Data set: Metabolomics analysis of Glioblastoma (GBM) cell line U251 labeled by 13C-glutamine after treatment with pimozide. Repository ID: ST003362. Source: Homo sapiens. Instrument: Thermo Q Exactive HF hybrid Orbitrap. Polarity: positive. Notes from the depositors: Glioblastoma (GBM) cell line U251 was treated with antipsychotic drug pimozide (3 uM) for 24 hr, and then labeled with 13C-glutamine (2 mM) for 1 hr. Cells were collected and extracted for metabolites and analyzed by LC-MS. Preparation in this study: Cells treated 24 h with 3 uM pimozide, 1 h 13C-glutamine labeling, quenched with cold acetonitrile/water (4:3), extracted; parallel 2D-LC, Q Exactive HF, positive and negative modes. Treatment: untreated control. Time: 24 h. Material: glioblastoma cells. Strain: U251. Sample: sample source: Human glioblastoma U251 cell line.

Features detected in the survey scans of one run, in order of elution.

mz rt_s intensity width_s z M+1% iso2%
498.900 416 2.4e5 1 - - -
560.027 416 2.3e5 3 - - -
364.052 417 4.6e5 4 - - -
349.082 417 1.2e6 4 1 22 -
498.069 417 7.5e5 3 - - -
92.981 417 3.2e5 8 - - -
730.890 417 2.5e5 5 - - -
444.097 417 6.7e5 3 - - -
221.018 417 4.7e5 4 - - -
378.068 417 3.3e5 3 - - -
512.084 417 5.5e5 3 - - -
105.110 417 4.5e5 3 - - -
406.977 417 3.6e5 9 - - -
484.053 417 3.6e5 3 - - -
302.073 417 3.5e5 4 - - -
691.933 417 2.8e5 1 - - -
570.935 417 2.5e5 3 - - -
731.938 417 2.5e5 2 - - -
623.951 417 4.4e5 4 - - -
445.932 417 2.9e5 2 - - -
431.085 417 2.7e5 3 - - -
765.928 417 2.6e5 1 - - -
588.955 417 2.5e5 4 - - -
732.982 417 2.2e5 2 - - -
323.972 417 1.1e6 12 - - -
527.935 417 3.3e5 5 - - -
474.963 417 2.7e5 2 - - -
86.060 417 2.4e5 3 - - -
148.034 418 5.5e5 3 - - -
637.966 418 3.8e5 2 - - -
556.965 418 1.9e5 3 - - -
512.916 418 9.6e5 11 - - -
228.955 418 5.0e5 11 - - -
487.977 418 9.0e5 15 - - -
826.908 418 4.5e5 3 - - -
656.941 418 3.7e5 3 - - -
87.044 418 2.6e5 1 - - -
242.971 418 9.5e5 12 - - -
430.912 418 4.9e5 12 - - -
537.194 418 3.9e5 1 - - -
717.920 418 2.2e5 2 - - -
662.905 418 6.3e5 10 - - -
310.958 418 2.4e5 2 - - -
676.918 418 1.2e6 9 1 9 -
650.980 418 8.7e5 10 1 13 -
758.920 418 8.3e5 9 - - -
772.936 418 8.3e5 9 1 16 -
744.907 418 5.8e5 9 - - -
569.980 418 4.0e5 3 - - -
854.938 418 3.9e5 2 - - -
324.974 418 3.8e5 3 - - -
649.934 418 3.8e5 3 - - -
106.996 418 3.4e5 11 - - -
405.975 418 1.2e6 11 - - -
362.925 418 1.2e6 12 - - -
541.951 418 5.8e5 10 1 22 -
580.902 418 3.9e5 8 - - -
609.934 418 3.7e5 2 - - -
663.950 418 2.9e5 2 - - -
812.894 418 2.9e5 1 - - -
642.926 418 2.8e5 2 - - -
648.888 418 2.4e5 1 - - -
705.951 418 2.4e5 1 - - -
338.989 419 3.0e5 2 - - -
664.996 419 2.6e5 2 - - -
151.047 419 9.7e5 4 - - -
91.980 419 7.3e5 14 - - -
581.948 419 2.5e5 3 - - -
670.959 419 2.3e5 3 - - -
303.980 420 2.4e5 2 - - -
153.991 420 7.1e5 3 - - -
212.030 420 1.2e6 3 - - -
151.089 420 6.5e5 3 - - -
110.027 420 4.4e5 3 - - -
468.005 420 3.6e5 1 - - -
198.061 420 2.8e5 3 - - -
345.043 420 2.6e5 2 - - -
195.053 420 1.1e6 3 - - -
173.071 420 9.2e5 3 - - -
259.027 420 3.4e5 2 - - -
699.994 420 3.0e5 2 - - -
280.017 420 2.5e5 2 - - -
175.072 420 2.5e5 1 - - -
130.050 421 6.6e5 3 - - -
586.478 421 2.6e5 1 - - -
153.090 421 2.2e5 2 - - -
632.010 421 6.8e5 3 - - -
190.049 421 4.7e5 3 - - -
134.063 421 4.2e5 2 - - -
188.999 421 3.2e5 4 - - -
294.033 421 2.8e5 2 - - -
348.005 421 2.6e5 3 - - -
587.102 421 2.5e5 1 - - -
570.935 421 2.3e5 4 - - -
400.018 421 9.9e5 3 - - -
442.065 421 9.8e5 3 - - -
369.124 421 9.0e5 2 - - -
550.010 421 8.4e5 3 - - -
646.026 421 8.2e5 2 - - -
592.056 421 6.1e5 3 - - -
451.127 421 6.0e5 2 - - -
453.159 421 5.7e5 3 - - -
273.043 421 4.8e5 2 - - -
714.011 421 4.5e5 2 - - -
660.041 421 4.2e5 3 - - -
341.030 421 4.0e5 3 - - -
524.069 421 3.8e5 2 - - -
519.114 421 3.4e5 2 - - -
728.026 421 3.0e5 2 - - -
668.481 421 2.6e5 1 - - -
505.100 421 2.5e5 2 - - -
781.998 421 2.4e5 1 - - -
147.076 421 1.0e6 3 - - -
437.111 421 6.4e5 2 - - -
197.054 421 3.3e5 2 - - -
362.021 421 3.2e5 2 - - -
617.993 421 3.1e5 2 - - -
277.056 421 2.7e5 2 - - -
535.993 421 2.5e5 1 - - -
327.014 421 3.6e5 1 - - -
593.486 421 2.5e5 1 - - -
256.986 421 6.4e5 11 - - -
174.984 421 3.7e5 12 - - -
159.967 421 3.6e5 11 - - -
574.939 421 2.1e5 3 - - -
460.949 422 2.4e5 2 - - -
433.003 422 1.2e6 11 - - -
718.967 422 5.9e5 10 - - -
786.952 422 4.9e5 8 - - -
515.006 422 4.5e5 9 - - -
629.956 422 2.9e5 1 - - -
800.968 422 1.8e5 7 - - -
840.921 422 5.3e5 3 - - -
377.944 422 4.9e5 11 - - -
670.958 422 2.5e5 1 - - -
751.911 422 2.1e5 2 - - -
717.921 422 2.1e5 2 - - -
420.992 422 2.1e5 4 - - -
615.939 422 3.8e5 2 - - -
582.993 423 6.8e5 10 - - -
588.955 423 2.5e5 3 - - -
488.977 423 2.4e5 6 - - -
311.146 423 2.4e5 1 - - -
270.002 423 6.4e5 8 - - -
683.926 423 2.5e5 2 - - -
731.936 423 2.1e5 1 - - -
697.941 423 2.3e5 3 - - -
724.929 423 2.1e5 1 - - -
82.026 423 2.4e5 2 - - -
765.928 423 2.0e5 2 - - -
648.890 423 1.8e5 1 - - -
60.064 424 1.8e5 2 - - -
177.024 424 6.4e5 3 - - -
153.063 424 2.0e5 10 - - -
133.060 424 3.3e5 2 1 18 -
181.038 424 1.8e5 1 - - -
155.042 425 4.5e5 3 - - -
310.024 425 2.1e5 3 - - -
359.008 425 1.9e5 2 - - -
269.039 426 6.4e5 3 - - -
144.065 426 2.8e5 2 - - -
162.076 426 1.2e6 2 1 10 -
291.021 426 6.5e5 2 - - -
228.021 426 6.5e5 2 - - -
247.057 426 5.5e5 2 - - -
184.058 426 3.8e5 2 - - -
296.008 426 2.3e5 2 - - -
206.039 426 9.8e5 2 1 6 -
378.011 426 1.5e5 1 - - -
373.024 426 2.2e5 2 - - -
74.096 426 2.1e5 9 - - -
118.061 426 2.7e5 3 - - -
60.056 427 1.6e5 3 - - -
651.976 427 1.6e5 3 - - -
419.984 427 9.6e5 4 1 11 -
583.989 427 2.1e5 3 - - -
285.967 428 2.8e5 3 - - -
433.999 428 6.6e5 3 1 21 -
501.988 428 6.1e5 4 - - -
366.011 428 3.6e5 3 - - -
217.016 428 2.6e5 2 - - -
271.951 428 1.9e5 2 - - -
448.014 428 1.7e5 3 - - -
202.006 428 1.1e6 3 - - -
337.981 428 7.3e5 3 - - -
606.030 428 4.9e5 3 - - -
471.050 428 3.4e5 2 1 12 -
299.019 428 2.9e5 2 - - -
516.002 428 2.8e5 3 - - -
285.003 428 2.3e5 2 - - -
674.013 428 2.2e5 3 - - -
577.997 428 1.8e5 3 - - -
187.990 428 5.1e5 3 - - -
135.977 428 4.0e5 3 - - -
333.081 428 1.6e5 2 - - -
510.011 429 6.7e5 3 - - -
447.040 429 6.3e5 3 - - -
461.056 429 6.1e5 3 - - -
592.014 429 5.7e5 3 - - -
538.043 429 5.4e5 3 1 40 -
